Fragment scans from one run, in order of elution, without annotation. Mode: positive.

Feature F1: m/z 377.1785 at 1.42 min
strong (>30%): 377.1747
medium (5-30%): 134.8577 174.0366 178.0435 207.0555 207.1367 234.7957 236.9522 239.2003 249.1225 269.0761 274.9153 281.9136 289.9088 302.8536 310.7823 310.9270 316.1490 317.2459 321.2281 325.0566 331.1316 333.7249 333.9319 335.1583 337.1543 343.2254 365.8790
weak (<5%): 191.9750 336.1691 337.1850 366.7941

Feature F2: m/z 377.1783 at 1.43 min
strong (>30%): 377.1808
medium (5-30%): 89.0596 95.0850 123.1115 126.9863 136.0102 139.1077 177.0026 179.9934 227.2023 280.8668 324.8477 328.8196 337.1744 337.8070 339.1927 345.0886 355.2073 373.8807 375.2744
weak (<5%): 149.0202 172.9918 206.0512

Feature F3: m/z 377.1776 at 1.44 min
strong (>30%): 377.1783
medium (5-30%): 166.9810 216.9703 231.1196 232.8935 241.0132 288.8934 312.8419 319.2575 335.1728 355.1957 356.1947
weak (<5%): 145.9610 155.0153 159.9645 163.0370 231.0308 241.0718 289.3362 313.2002 324.7822 325.1681 331.1663 336.1740 339.1622 339.3723 347.8426 353.1807 369.2464 375.2063

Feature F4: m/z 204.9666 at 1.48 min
strong (>30%): 89.0601 106.9904 119.0014 130.9679 145.9162 161.0093 163.0327 163.9393 176.9754 181.0095 181.0392 183.0691 186.9934

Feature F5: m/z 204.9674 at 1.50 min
strong (>30%): 100.9915 126.0420 142.9999 161.0686 163.0330 182.9707 183.0772 189.0447
medium (5-30%): 163.9283

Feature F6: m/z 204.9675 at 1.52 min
strong (>30%): 109.1064 118.9444 136.9378 150.9928 153.9734 158.9661 161.0682 162.9956 163.0289 182.0385 183.0745 186.9607
medium (5-30%): 84.8775 85.0291 97.9987 181.0390

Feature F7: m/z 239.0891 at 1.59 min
strong (>30%): 239.0878
medium (5-30%): 81.0693 89.0609 93.0680 95.0872 109.1009 126.9738 133.0872 150.0606 159.9750 169.0969 177.1135 195.0684 215.0331 216.9293
weak (<5%): 224.9421

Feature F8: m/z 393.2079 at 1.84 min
strong (>30%): 393.2091
medium (5-30%): 329.1711
weak (<5%): 140.0670 153.9789 159.9860 167.9825 184.9912 187.0643 192.9883 195.1175 211.0405 222.8990 226.8958 262.8951 287.8329 308.1328 319.1403 326.2127 327.1654 333.0179 335.1761 345.1836 347.1846 359.2524 361.9513 365.1883 391.1630 391.1991

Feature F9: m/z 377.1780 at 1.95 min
strong (>30%): 377.1765
medium (5-30%): 165.0307 198.0961 219.0508 227.1932 228.2132 235.1504 237.1488 268.8987 325.8828 332.8665 337.1850 343.6883 352.9785 354.8925 355.1927 356.2034 373.8599
weak (<5%): 174.8588 244.8862 375.1214

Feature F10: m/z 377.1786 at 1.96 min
strong (>30%): 377.1761
medium (5-30%): 79.0564 106.9675 158.9352 203.9406 204.0232 227.2018 244.0865 288.8727 292.8004 293.0066 313.8424 317.0205 317.1630 331.1188 332.9460 353.1843 355.1937 375.2187
weak (<5%): 149.9979 153.0208 197.9980 243.1167 266.0885 268.0968 281.1165 281.8217 335.1730 336.1590 351.1684

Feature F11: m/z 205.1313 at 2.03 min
strong (>30%): 90.9465 178.1210
medium (5-30%): 149.9021 177.0072 179.0015 187.0271 189.9552 196.1302

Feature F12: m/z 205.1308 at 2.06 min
strong (>30%): 106.9876 109.0991 146.9651 164.9148 168.9836 178.1210 196.9195
medium (5-30%): 163.9369

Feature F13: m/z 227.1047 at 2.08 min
strong (>30%): 227.1060
medium (5-30%): 93.0654 98.9752 117.9772 126.0424 137.0142 139.0526 146.9602 148.0570 155.9718 156.9760 161.0658 161.9686 163.0252 179.9568 181.0383 182.0439 186.9571 192.9099 203.9412 204.9626 205.0856 207.0480 224.8874
weak (<5%): 141.0275 163.9433

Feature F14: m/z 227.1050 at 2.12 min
strong (>30%): 227.1064
medium (5-30%): 118.9988 132.9091 139.0561 148.0559 158.9684 161.0666 163.0259 181.9494 184.8212 204.9499 207.0527 225.0675
weak (<5%): 117.9501 133.0148 136.9496 145.0174 145.9422 163.0581 163.9386 179.9462 181.0375 189.0363 191.0894 225.0461

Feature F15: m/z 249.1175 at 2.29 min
strong (>30%): 249.1177
medium (5-30%): 161.0644 163.0288 181.0368 207.0555 227.1034
weak (<5%): 100.9889 101.9958 109.1026 115.9522 119.0016 122.0414 124.9900 126.9965 139.0523 145.0153 146.0587 167.0158 171.1059 174.0739 183.0803 183.1751 189.0417 205.0652 206.9273 215.0624 225.0670 228.1056 233.0322 233.0696

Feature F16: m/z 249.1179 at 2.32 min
strong (>30%): 249.1174
medium (5-30%): 161.0633 163.0267 181.0389 207.0562 233.0720
weak (<5%): 85.1014 91.0520 98.0118 126.0458 132.9202 134.0438 143.0042 145.0169 147.0458 152.9873 160.0428 161.0431 162.0704 171.0326 171.0989 172.0749 180.9429 182.0789 183.0766 186.0935 189.0443 193.0655 203.9857 205.0138 205.0872 206.0883 216.0072 223.0499 226.9627 227.1102

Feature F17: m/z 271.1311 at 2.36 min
strong (>30%): 271.1311
medium (5-30%): 161.0631 163.0276 181.0369 207.0553 233.0683 251.0790
weak (<5%): 119.0010 124.9930 127.1112 137.0115 139.0740 145.0171 147.0506 148.0573 157.0572 160.0503 179.0240 183.0778 184.0772 187.0317 188.9269 189.0463 196.0834 205.0365 205.0926 209.0773 218.0952 221.0725 226.0694 227.0715 231.0543 240.1903 249.1159 259.0851 267.0963

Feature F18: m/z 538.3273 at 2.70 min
strong (>30%): 89.0590 133.0858 177.1122
medium (5-30%): 80.0540 87.0451 90.0636 102.0675 124.0806 131.0690 146.0948 155.0997 166.0904 221.1368 535.3068
weak (<5%): 85.0282 101.0600 103.0388 107.0703 113.0609 115.0758 117.0713 131.0853 142.0883 159.1174 160.1221 164.1066 165.0223 168.1097 175.0978 178.1131 186.1180 201.1115 241.0852 251.0774 377.2036 536.3143

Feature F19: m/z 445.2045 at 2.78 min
strong (>30%): 445.2041
medium (5-30%): 80.0556 89.0582 102.0679 124.0804 133.0876 166.0920 177.1109
weak (<5%): 87.0439 90.0603 109.1022 117.0567 125.0835 133.0679 144.0763 147.0524 172.0887 174.1409 187.0990 210.1269 217.1152 219.1254 221.1315 245.1552 269.1313 275.1118 276.1148 287.1475 325.1147 327.1289 346.1454 385.1716 387.1969 405.1570 427.2095 443.2377

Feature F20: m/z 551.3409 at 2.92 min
strong (>30%): 199.1324
medium (5-30%): 89.0586 109.1002 133.0851 183.1360 200.1364 548.3105 549.2830
weak (<5%): 87.0422 102.0680 117.0917 144.0768 146.0950 166.0880 177.1115 229.1429 243.1524 469.2392

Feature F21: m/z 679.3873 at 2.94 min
strong (>30%): 679.3867
medium (5-30%): 89.0603 133.0855 199.1322
weak (<5%): 87.0426 113.0617 117.0899 119.0816 124.0807 131.0893 135.1177 144.0780 155.0969 157.0993 159.1152 166.0917 169.1035 177.1111 183.1280 200.1385 201.1446 221.1334 225.1499 253.2140 375.1951 381.1681 419.2168 507.2731 599.3755 600.3859 618.3157 621.3766 676.3876 677.1351 677.3168 677.3759

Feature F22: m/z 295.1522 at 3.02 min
strong (>30%): 83.0854 93.0712 95.0824 97.1037 109.0963 128.0696 133.1047 144.1101 160.0828 175.1129 181.0344 195.0474 216.1283 233.1216 235.1251 235.1578 246.1796 252.9862 277.0875

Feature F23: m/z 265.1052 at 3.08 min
strong (>30%): 102.0902 120.0794 123.1124 130.0648 130.0779 145.0486 146.0992 148.0793 202.1173 207.0115 223.1623 239.0470 249.1892 250.8496 263.1638
medium (5-30%): 157.1219

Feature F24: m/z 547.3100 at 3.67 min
strong (>30%): 547.3082
medium (5-30%): 545.3285
weak (<5%): 81.0680 85.0638 89.0611 93.0656 121.0632 121.1032 124.0798 131.0872 133.0829 165.0939 168.1020 171.1400 173.1447 177.1130 186.1326 188.1083 199.1680 231.1757 245.1918 247.1357 247.1686 247.2058 248.1816 249.1848 251.2002 269.2144 303.1339 323.2240 327.2114 344.2282 351.2219 383.1177 384.7287 489.2940

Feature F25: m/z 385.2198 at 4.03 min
strong (>30%): 385.2207
weak (<5%): 81.0693 89.0599 91.0569 97.0656 99.0829 102.0706 106.0771 107.0501 109.0710 115.0469 119.0870 121.1003 133.0851 133.1033 136.9801 152.0557 172.0085 185.0231 221.1449 227.1750 231.0833 231.1075 275.1316 281.2158 303.0638 308.1942 356.6762 359.2405 360.2193 361.2247 365.2352 365.3260 383.1758 383.2061 383.2870

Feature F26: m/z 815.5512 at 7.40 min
strong (>30%): 815.5484
medium (5-30%): 227.2002 311.2951 589.3585
weak (<5%): 95.0841 97.1038 109.1023 119.0870 121.1008 123.1104 135.1137 137.1339 138.1351 149.1312 171.1405 228.2048 255.2371 312.3012 319.1293 453.4492 454.4507 457.2751 472.4507 498.0979 501.3004 513.4731 514.4844 531.3479 573.4854 590.3577 615.3705 616.3734 617.4140 811.5918 812.5927 813.5682

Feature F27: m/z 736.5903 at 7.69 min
strong (>30%): 227.2006 283.2635 736.5915
medium (5-30%): 171.1384 199.1708 228.2044 255.2330 367.3572
weak (<5%): 143.1053 172.1399 284.2672 311.2955 368.3610

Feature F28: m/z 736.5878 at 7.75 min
strong (>30%): 227.2015
medium (5-30%): 143.1071 171.1378 228.2049 255.2291 283.2638 309.2797 311.2981 367.3580 736.5906
weak (<5%): 89.0582 117.0910 133.0835 133.0996 175.1371 199.1703 200.1671 225.1509 229.2051 256.2355 271.2320 284.2712 312.3012 331.2503 359.2720 368.3573 733.4921 734.5642

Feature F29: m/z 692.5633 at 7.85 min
strong (>30%): 227.2012
medium (5-30%): 143.1057 171.1378 228.2042 255.2321 283.2654 692.5693
weak (<5%): 199.1314 199.1688 229.2023 256.2486 311.2945 367.3588 552.5343

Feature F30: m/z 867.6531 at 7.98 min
strong (>30%): 227.2006 255.2321
medium (5-30%): 98.9837 199.1691 228.2037 256.2354 283.2621 311.2937 435.3572
weak (<5%): 171.1375 200.1713 257.2366 267.1734 284.2682 359.2781 807.6155

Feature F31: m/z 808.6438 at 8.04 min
strong (>30%): 171.1375 227.1999 255.2311 311.2940 808.6512
medium (5-30%): 172.1416 199.1689 228.2041 256.2354 283.2629 312.2977
weak (<5%): 229.2027

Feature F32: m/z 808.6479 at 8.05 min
strong (>30%): 171.1378 227.2010 255.2320 311.2946 808.6506
medium (5-30%): 172.1416 199.1702 228.2041 256.2351 283.2618 312.2963
weak (<5%): 313.3003

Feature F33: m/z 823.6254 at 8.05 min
strong (>30%): 227.2008 255.2320
medium (5-30%): 228.2039 256.2351 283.2635 311.2940
weak (<5%): 171.1381 199.1684 387.3112

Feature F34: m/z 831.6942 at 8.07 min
strong (>30%): 283.2637 311.2948 829.6013
medium (5-30%): 284.2662 312.2969
weak (<5%): 199.1686 309.2802

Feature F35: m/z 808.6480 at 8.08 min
strong (>30%): 227.2004 255.2316 808.6512
medium (5-30%): 171.1377 199.1687 228.2037 256.2353 283.2629 311.2942
weak (<5%): 284.2688 309.2760 312.2981 359.2837 806.6299

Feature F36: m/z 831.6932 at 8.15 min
strong (>30%): 283.2633 311.2945
medium (5-30%): 284.2673 312.2976 829.6024

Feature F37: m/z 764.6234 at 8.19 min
strong (>30%): 227.2006 255.2319 764.6261
medium (5-30%): 171.1377 199.1705 228.2044 256.2365 283.2626 311.2946
weak (<5%): 172.1393 200.1742 257.2395 271.2262 312.2965

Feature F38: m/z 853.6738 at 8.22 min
strong (>30%): 853.6741
medium (5-30%): 283.2630 311.2928
weak (<5%): 227.1997 255.2319 284.2653 312.2982 313.2972 849.7230 850.7295

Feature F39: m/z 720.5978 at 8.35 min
strong (>30%): 227.2016 255.2323 720.5952
medium (5-30%): 171.1393 199.1694 228.2005 256.2368 309.2819 311.2960 395.3852
weak (<5%): 97.1014 143.1065 175.1317 200.1716 227.1690 283.2617 310.2817 312.2988 396.4002 717.9639 718.5891

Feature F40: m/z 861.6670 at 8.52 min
strong (>30%): 227.2009 309.2795 857.6329 858.6375
medium (5-30%): 228.2040 310.2823 859.6384
weak (<5%): 255.2317 283.2646 311.2905 359.2811

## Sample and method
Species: Homo sapiens
Instrument: maXis
Preparation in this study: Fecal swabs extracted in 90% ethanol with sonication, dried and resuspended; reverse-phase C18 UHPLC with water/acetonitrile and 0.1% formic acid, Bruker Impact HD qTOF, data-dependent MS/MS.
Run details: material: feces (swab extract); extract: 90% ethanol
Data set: AMG 500 09202016
Tags: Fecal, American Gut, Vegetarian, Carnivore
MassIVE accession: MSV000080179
